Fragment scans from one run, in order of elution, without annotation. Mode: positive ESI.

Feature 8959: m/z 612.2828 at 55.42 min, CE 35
561.3541, 13.5
562.4238, 7.7
579.2849, 100.0
580.3355, 33.1

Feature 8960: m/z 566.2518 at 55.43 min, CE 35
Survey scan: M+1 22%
271.0571, 32.3
272.0963, 33.9
388.3972, 100.0
419.3837, 55.3
433.1423, 13.1
434.2006, 21.1
437.2522, 12.5
491.3830, 8.9
505.5049, 6.3
547.3500, 4.4
548.3521, 30.0
549.4365, 5.2

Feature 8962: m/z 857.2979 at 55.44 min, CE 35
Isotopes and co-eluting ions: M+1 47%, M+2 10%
271.2421, 15.2
301.0981, 21.5
337.1783, 18.3
477.3745, 10.7
506.6672, 23.0
515.5427, 13.2
517.5004, 10.5
519.2526, 24.1
549.1010, 23.2
550.3165, 18.2
578.5880, 17.8
580.2654, 13.0
581.4103, 14.1
584.2167, 18.2
601.7786, 11.9
649.3493, 62.8
675.0718, 12.6
690.0778, 17.1
710.2387, 23.2
726.2447, 15.8
727.2802, 38.0
728.2368, 100.0
735.4428, 10.6
736.6518, 15.2
744.5176, 12.9
770.9861, 10.7
778.8282, 19.6
795.5895, 13.7
809.5156, 46.7
812.6181, 23.6
821.0560, 36.9
825.8773, 19.4
836.3694, 50.0
838.5330, 60.5
839.4890, 61.8
841.2291, 13.5

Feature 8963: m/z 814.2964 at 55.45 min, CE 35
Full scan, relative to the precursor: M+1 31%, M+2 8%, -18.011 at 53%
574.2811, 7.7
592.3289, 13.0
610.2443, 20.8
649.3685, 11.3
650.2890, 4.6
666.6558, 6.7
667.3676, 83.2
685.2679, 100.0
721.4526, 7.0
739.2742, 10.1
778.2429, 13.6
796.3091, 94.0

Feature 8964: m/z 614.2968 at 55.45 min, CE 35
279.3120, 4.6
411.1916, 4.9
435.5024, 4.8
449.4390, 7.2
453.4547, 5.0
466.8076, 12.0
467.5559, 18.3
475.3850, 5.0
485.2749, 13.8
489.2106, 10.6
493.8671, 4.5
511.3674, 5.2
514.5765, 6.7
539.1809, 6.2
540.2201, 7.3
547.6083, 9.0
549.6555, 6.0
550.4613, 10.2
552.6397, 4.1
563.5153, 20.5
564.2798, 8.5
580.3527, 4.6
581.4097, 100.0
582.4506, 12.5
593.9866, 9.1
595.4061, 30.1
596.3642, 86.4
604.8239, 4.7

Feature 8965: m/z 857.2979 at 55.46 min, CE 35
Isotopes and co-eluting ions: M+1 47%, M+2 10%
293.1365, 11.2
301.3232, 7.7
326.3120, 9.7
363.0464, 13.5
367.8434, 9.3
481.3845, 7.0
506.3142, 14.4
507.3481, 8.6
518.7755, 15.4
549.4592, 9.6
550.1832, 14.4
582.1928, 9.0
585.3436, 21.5
600.0892, 16.0
639.6043, 12.0
651.6429, 15.1
669.9378, 14.5
677.2070, 9.7
704.9888, 13.1
711.3077, 36.5
716.8383, 7.8
729.4252, 45.4
730.6728, 20.0
757.8976, 10.1
797.5746, 25.1
810.2815, 9.9
813.2956, 35.2
814.6667, 9.0
816.0169, 28.4
823.2418, 13.9
827.6912, 15.2
829.2836, 10.3
834.5151, 11.2
840.5477, 100.0
841.4299, 34.8
843.4974, 16.9

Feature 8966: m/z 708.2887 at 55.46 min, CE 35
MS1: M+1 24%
239.0614, 4.5
264.0753, 4.0
272.2527, 4.4
341.2675, 8.7
349.1743, 5.1
401.3712, 96.7
435.4321, 6.2
452.2640, 5.8
535.4437, 4.7
561.3759, 21.1
579.2662, 100.0
581.3251, 16.6
633.3157, 14.3
664.4283, 9.3
690.4897, 17.6

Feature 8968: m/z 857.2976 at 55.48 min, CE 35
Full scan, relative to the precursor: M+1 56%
258.9876, 11.1
321.3727, 24.3
323.1464, 10.7
343.3813, 15.4
474.1889, 11.7
519.2375, 15.1
532.4045, 18.4
541.3322, 14.3
546.1642, 13.0
563.8246, 15.1
574.5095, 13.2
580.3112, 25.0
581.3819, 18.4
599.3676, 18.2
609.2073, 32.5
635.4474, 31.5
641.0978, 15.4
649.4135, 21.8
653.3473, 13.4
667.7759, 12.7
677.4053, 13.4
681.5751, 30.5
703.6349, 10.9
705.3212, 18.3
709.3651, 23.9
710.4698, 15.4
727.3389, 47.8
728.4216, 100.0
778.3036, 17.1
797.1277, 24.8
812.2119, 11.8
813.3527, 13.8
824.7484, 17.0
838.6515, 75.8
839.5321, 74.7
841.0215, 20.5

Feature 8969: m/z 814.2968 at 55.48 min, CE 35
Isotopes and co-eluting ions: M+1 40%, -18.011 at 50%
564.3541, 5.1
592.3150, 5.5
610.3150, 12.4
649.1959, 12.3
650.2935, 9.6
666.7997, 15.9
667.4210, 53.0
685.3644, 100.0
739.3771, 4.1
778.3772, 12.4
795.7795, 16.7
796.5153, 53.6

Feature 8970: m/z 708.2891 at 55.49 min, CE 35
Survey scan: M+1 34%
239.1888, 4.5
272.2741, 4.4
341.2714, 8.0
349.3550, 8.4
401.3411, 100.0
452.3165, 5.8
535.3514, 4.4
561.3227, 19.5
579.2958, 81.8
581.3890, 11.7
633.4570, 11.9
664.4441, 9.8
690.3501, 19.4

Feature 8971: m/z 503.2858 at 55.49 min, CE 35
374.3926, 100.0
475.4289, 6.7
485.3341, 9.1
486.4117, 17.6

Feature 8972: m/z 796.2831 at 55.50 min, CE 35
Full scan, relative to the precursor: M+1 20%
402.1912, 8.1
564.3671, 7.2
592.3256, 44.3
649.4230, 12.9
667.3834, 100.0
703.2958, 4.6
721.3820, 15.4
752.5324, 19.2
778.4516, 19.6

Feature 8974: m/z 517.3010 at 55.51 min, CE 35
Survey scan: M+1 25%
356.3616, 4.1
388.3462, 100.0
499.2957, 6.8
500.3715, 14.2

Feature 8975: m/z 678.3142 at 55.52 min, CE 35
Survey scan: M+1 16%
231.1716, 10.8
244.3078, 5.6
256.1305, 4.9
268.8695, 7.5
272.2015, 7.0
275.2230, 7.2
314.2012, 6.8
318.2857, 42.0
335.3098, 99.0
355.4293, 13.1
360.2020, 27.3
361.2604, 13.0
371.3411, 11.6
405.2661, 26.9
437.4517, 11.4
439.6687, 7.8
443.3910, 15.7
456.3925, 19.8
465.9860, 5.2
483.4217, 25.2
500.4133, 100.0
532.3859, 16.0
534.2012, 8.5
549.5250, 31.6
579.4892, 5.1
592.3771, 5.9
597.5511, 6.0
598.3279, 10.4
603.4733, 5.1
614.6393, 4.7
617.5190, 10.8
634.5111, 14.0
642.6120, 5.1
659.3060, 21.3
660.3737, 35.3
661.4609, 50.2

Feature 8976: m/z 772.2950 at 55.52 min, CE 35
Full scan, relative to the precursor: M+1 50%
393.2432, 7.6
447.1392, 7.9
465.2274, 9.7
540.4214, 4.0
543.0045, 4.8
577.3536, 8.1
589.1194, 8.4
607.3165, 20.2
611.4024, 13.0
625.2344, 83.9
643.3245, 48.5
679.5963, 4.8
689.4480, 4.3
697.4522, 28.8
709.3135, 5.6
718.2648, 8.9
722.2520, 7.0
725.6672, 4.3
728.5458, 5.4
736.3025, 21.0
740.4365, 50.9
753.8688, 45.1
754.5168, 100.0

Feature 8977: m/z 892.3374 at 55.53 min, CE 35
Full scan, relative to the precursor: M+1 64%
337.4168, 16.3
438.4641, 12.1
468.3333, 12.5
486.9468, 20.7
497.5156, 29.2
519.2040, 31.8
535.6168, 16.6
541.3230, 22.7
552.4102, 15.2
590.3126, 22.5
663.8135, 20.8
670.3817, 13.7
683.3674, 23.5
709.3950, 14.7
715.5599, 20.5
744.5995, 64.8
751.5054, 42.8
762.4261, 100.0
763.4815, 61.0
764.6711, 18.1
766.5659, 16.3
767.8411, 72.3
777.5540, 17.4
806.0918, 20.2
829.5531, 12.6
833.6113, 71.7
838.2235, 21.2
843.0480, 25.3
847.3364, 46.9
848.1170, 49.7
855.6959, 29.0
864.2839, 61.6
865.1417, 13.3
873.4291, 51.7
874.5259, 15.0
887.5406, 16.2

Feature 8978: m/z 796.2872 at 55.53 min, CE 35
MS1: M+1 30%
328.2956, 5.2
402.2061, 9.9
477.1596, 4.9
564.3608, 6.8
592.3589, 46.4
649.3637, 17.2
667.4162, 100.0
703.3779, 5.3
721.4067, 16.2
752.3671, 46.4
778.3515, 25.9

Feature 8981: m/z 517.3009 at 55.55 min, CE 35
371.3108, 4.2
388.3729, 100.0
499.4644, 7.3
500.4674, 15.0

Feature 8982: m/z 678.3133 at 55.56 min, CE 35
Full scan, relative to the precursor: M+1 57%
244.2769, 4.5
268.7656, 8.1
273.2386, 4.6
275.2539, 4.1
291.1156, 4.2
308.1700, 4.3
316.2814, 5.1
318.2556, 43.6
335.3076, 100.0
344.1554, 4.3
356.3795, 5.1
360.1437, 18.2
371.4527, 14.5
373.3304, 15.7
405.3258, 18.6
437.1185, 11.8
443.3323, 4.4
472.4648, 4.9
483.4526, 9.7
498.6785, 5.3
500.3547, 53.9
505.3755, 4.8
531.3797, 4.5
532.3780, 6.7
534.5534, 5.9
549.2706, 28.2
551.5740, 7.6
603.3681, 6.5
614.3010, 6.0
617.2515, 9.2
633.7752, 6.7
634.4726, 20.4
645.4632, 6.1
659.3768, 11.0
660.5024, 28.7
661.5776, 23.8

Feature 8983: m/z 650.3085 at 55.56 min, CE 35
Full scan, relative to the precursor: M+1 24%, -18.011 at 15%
234.1297, 6.0
246.1447, 5.0
271.1930, 10.3
304.1950, 4.9
308.0461, 12.5
343.3300, 5.2
370.3774, 5.2
371.8339, 8.0
377.3563, 6.6
402.3923, 9.0
445.1943, 5.8
462.7782, 14.9
469.3809, 5.3
485.3187, 8.5
487.3754, 8.1
488.3022, 13.5
503.3622, 12.5
507.9983, 7.5
517.2016, 6.2
519.1733, 5.1
521.3548, 47.1
575.5204, 8.6
581.0909, 6.5
587.3701, 8.2
604.8234, 8.3
605.7031, 8.0
606.7963, 20.6
614.2158, 12.4
621.7968, 8.8
626.0829, 10.3
627.6367, 8.4
631.5888, 60.0
632.3211, 100.0
634.7159, 14.9
640.6686, 14.6
641.6443, 12.8

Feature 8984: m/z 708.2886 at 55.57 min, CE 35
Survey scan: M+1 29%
239.0736, 7.0
341.3199, 7.0
349.2408, 5.1
367.3342, 5.2
401.3386, 100.0
402.2943, 22.8
435.3297, 6.9
561.3039, 17.3
562.2401, 8.1
579.3265, 81.3
580.3273, 33.6
581.3914, 12.5
582.4447, 6.5
633.3024, 14.6
634.2672, 5.2
664.4756, 9.3
665.2851, 5.6
690.3679, 15.1
691.4761, 8.9

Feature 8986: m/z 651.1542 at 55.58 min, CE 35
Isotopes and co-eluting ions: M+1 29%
271.0503, 100.0
433.1436, 5.1
519.1487, 57.7
565.2192, 5.7
632.2867, 8.5

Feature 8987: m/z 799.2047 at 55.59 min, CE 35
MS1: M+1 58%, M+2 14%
235.0922, 28.3
271.1490, 100.0
303.2307, 24.4
323.1285, 29.8
331.1222, 8.6
349.2210, 14.7
367.0042, 11.1
404.3387, 10.8
433.1504, 42.2
437.1621, 7.8
455.2560, 9.2
491.4009, 6.9
506.1878, 14.8
548.3680, 5.5
576.2778, 10.1
577.2967, 6.8
582.4269, 5.9
594.2772, 26.1
616.9774, 18.3
634.5176, 10.0
637.2944, 13.9
651.3966, 70.2
652.3936, 26.0
667.6549, 6.1
668.7606, 12.0
669.4009, 88.9
670.3918, 14.8
705.3416, 13.5
723.2886, 22.1
724.6038, 6.6
736.4495, 7.1
754.4008, 34.5
755.4750, 11.1
763.5340, 8.9
780.3006, 81.8
781.3857, 37.9

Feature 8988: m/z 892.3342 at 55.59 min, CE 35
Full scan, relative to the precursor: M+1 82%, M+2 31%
325.2004, 12.2
343.0864, 6.7
414.0905, 6.3
441.4360, 19.2
472.1183, 7.8
519.2038, 9.9
519.8372, 14.6
554.0060, 6.2
597.1926, 8.1
605.5233, 5.1
617.3717, 14.7
631.6993, 18.6
633.5064, 24.6
635.0212, 5.3
670.3602, 26.1
673.1534, 10.6
685.4012, 5.1
705.4042, 9.8
707.0506, 6.4
727.3113, 6.4
727.9504, 8.3
744.0778, 10.8
744.6793, 22.4
762.5045, 21.8
763.6837, 12.3
797.3904, 6.9
823.8444, 11.4
838.2285, 9.4
842.4354, 6.3
847.7409, 49.8
855.5269, 13.3
856.5231, 10.1
859.6248, 6.9
873.5490, 100.0
874.2642, 51.3
875.2109, 7.3

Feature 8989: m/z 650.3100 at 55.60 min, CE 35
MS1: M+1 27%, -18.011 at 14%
271.1613, 4.8
373.2001, 4.1
375.4438, 6.0
417.7812, 4.1
480.2919, 7.8
503.4526, 7.9
504.8063, 6.9
521.2839, 26.4
585.3558, 6.1
605.2316, 6.5
622.5717, 5.6
626.5791, 4.8
627.4682, 4.9
631.8834, 34.0
632.5579, 100.0
633.4933, 5.7

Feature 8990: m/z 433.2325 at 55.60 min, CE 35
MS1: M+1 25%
304.2240, 27.0
416.2944, 100.0

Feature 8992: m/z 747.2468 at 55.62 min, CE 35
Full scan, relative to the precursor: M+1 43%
271.1409, 100.0
433.1371, 49.3
585.2912, 10.2

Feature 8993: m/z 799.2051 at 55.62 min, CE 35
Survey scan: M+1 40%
235.0811, 20.1
257.0591, 5.5
271.1308, 100.0
303.1633, 14.9
313.2024, 4.3
323.1413, 17.1
348.9840, 12.1
367.1376, 8.7
404.2641, 6.3
433.2013, 28.3
437.3769, 6.5
548.5227, 4.3
576.2540, 14.4
577.2539, 6.4
594.2542, 26.9
595.1811, 5.7
617.1456, 18.2
637.0981, 15.6
651.3875, 65.3
652.4559, 15.5
669.3166, 78.3
670.3328, 18.2
705.2703, 11.5
723.2922, 15.7
754.3578, 23.2
755.5618, 7.2
762.3314, 8.0
763.5062, 4.7
780.3359, 82.3
781.3784, 24.3

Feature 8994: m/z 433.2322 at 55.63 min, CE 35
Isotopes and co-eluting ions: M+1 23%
304.2606, 26.3
416.3091, 100.0

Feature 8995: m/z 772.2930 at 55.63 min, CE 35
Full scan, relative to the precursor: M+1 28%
577.4868, 5.1
589.1569, 7.0
607.3222, 7.1
625.3141, 33.3
643.2455, 16.7
697.3870, 11.9
718.3907, 23.0
722.3727, 6.7
736.2232, 58.2
740.1796, 11.1
754.3434, 100.0

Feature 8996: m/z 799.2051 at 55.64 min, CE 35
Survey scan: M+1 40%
235.0721, 18.4
236.2155, 8.9
271.0872, 100.0
272.1865, 29.4
303.1623, 16.0
304.1193, 6.5
323.0479, 19.2
324.1741, 11.8
349.0897, 8.9
366.7486, 6.2
433.2675, 14.6
434.2242, 20.6
438.0068, 8.0
489.2808, 5.8
491.4083, 6.8
508.3617, 7.2
524.3953, 8.9
525.7371, 5.7
567.4946, 7.3
578.2701, 12.6
595.3244, 17.6
616.9545, 10.1
618.1597, 13.6
620.3554, 7.3
638.3259, 7.7
651.6274, 9.9
652.4182, 41.8
653.3790, 32.1
670.3842, 40.7
671.3482, 21.0
706.6316, 8.3
755.6003, 29.2
756.4907, 13.2
763.6306, 6.7
781.3607, 82.6
782.3797, 84.5

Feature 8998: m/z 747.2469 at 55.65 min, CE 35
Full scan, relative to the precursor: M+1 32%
271.0800, 100.0
433.1588, 52.8
585.2785, 9.0

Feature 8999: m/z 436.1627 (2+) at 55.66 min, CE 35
306.3256, 6.2
308.1774, 18.1
320.2644, 4.5
362.8037, 100.0
371.8674, 38.0
398.8309, 17.5
407.1510, 5.1
417.2911, 19.0
418.3420, 46.9
419.2425, 4.5
426.5922, 5.7
427.3922, 16.1
564.3093, 12.4

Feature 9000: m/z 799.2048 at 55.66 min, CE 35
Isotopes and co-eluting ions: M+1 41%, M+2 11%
235.1722, 16.5
236.0706, 7.6
271.0801, 100.0
272.1592, 28.9
303.1510, 8.0
323.1059, 12.9
324.2613, 7.7
367.1406, 9.5
420.3092, 6.2
433.1207, 38.1
434.2017, 17.4
490.4568, 6.3
507.2535, 8.1
576.3685, 5.5
577.4111, 9.5
578.2880, 9.0
595.3929, 11.5
596.3970, 10.9
617.2361, 8.5
618.2544, 6.7
637.1893, 13.9
651.0375, 11.3
652.3600, 40.5
653.4188, 32.7
669.2844, 18.3
670.3775, 43.9
671.4869, 18.6
706.3757, 5.5
724.3066, 12.0
725.6010, 5.6
755.5318, 7.4
756.3640, 10.3
763.5898, 13.0
764.4384, 6.4
781.4415, 77.2
782.4610, 75.0

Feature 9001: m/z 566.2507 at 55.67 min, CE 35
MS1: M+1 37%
271.1163, 14.1
272.1827, 12.1
388.3794, 18.7
401.3028, 10.6
419.2567, 100.0
433.1474, 5.7
434.1371, 8.8
437.1868, 12.4
491.3021, 12.5
548.3160, 12.4

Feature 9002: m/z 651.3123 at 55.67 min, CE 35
271.0793, 100.0
433.0626, 6.9
519.1699, 68.0
565.2177, 4.4
632.3342, 7.7

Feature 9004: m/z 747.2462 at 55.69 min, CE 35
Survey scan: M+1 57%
271.0908, 100.0
272.1045, 32.1
433.1056, 45.1
434.2214, 22.8
585.2779, 7.5
586.3427, 6.6
729.3747, 4.0

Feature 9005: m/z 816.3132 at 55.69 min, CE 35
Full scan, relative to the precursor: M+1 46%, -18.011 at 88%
668.6392, 7.8
669.3781, 29.3
686.3267, 4.2
687.4366, 21.6
780.4505, 4.6
797.3426, 8.0
798.3976, 100.0

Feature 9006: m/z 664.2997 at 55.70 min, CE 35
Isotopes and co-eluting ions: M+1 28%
255.1010, 5.9
274.1523, 4.5
308.2064, 6.0
357.3064, 10.3
391.3129, 7.4
517.2855, 11.8
518.2785, 6.2
535.4340, 100.0
589.3835, 8.5
646.4653, 4.4

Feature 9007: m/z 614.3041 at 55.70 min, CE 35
329.3560, 4.9
366.0307, 5.5
419.3043, 6.0
435.0798, 5.9
448.5485, 6.9
453.3174, 10.4
466.2442, 6.4
467.3605, 29.7
469.3112, 9.2
480.5090, 4.0
484.2371, 8.0
485.1190, 14.8
502.2153, 4.4
502.9478, 4.7
505.4500, 6.6
523.0685, 7.5
538.6194, 5.5
539.5917, 6.2
548.3267, 4.9
550.1976, 9.0
552.5134, 5.1
553.4190, 4.6
554.0985, 4.1
555.3785, 4.4
564.5093, 9.0
567.4104, 4.4
571.5457, 4.9
573.1784, 6.8
573.7901, 8.4
581.2044, 4.2
582.5484, 14.2
583.6619, 6.5
595.2593, 33.3
596.2859, 100.0
604.5673, 4.9

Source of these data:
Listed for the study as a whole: Petroselinum crispum, blank sample
Instrument: LTQ-FT (Thermo Fisher Scientific)
Run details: treatment: cultivation shelf grown; cultivar: Paramount; organism: Petroselinum crispum; tissue: root
Project: LC-MS analysis of parsley
Repository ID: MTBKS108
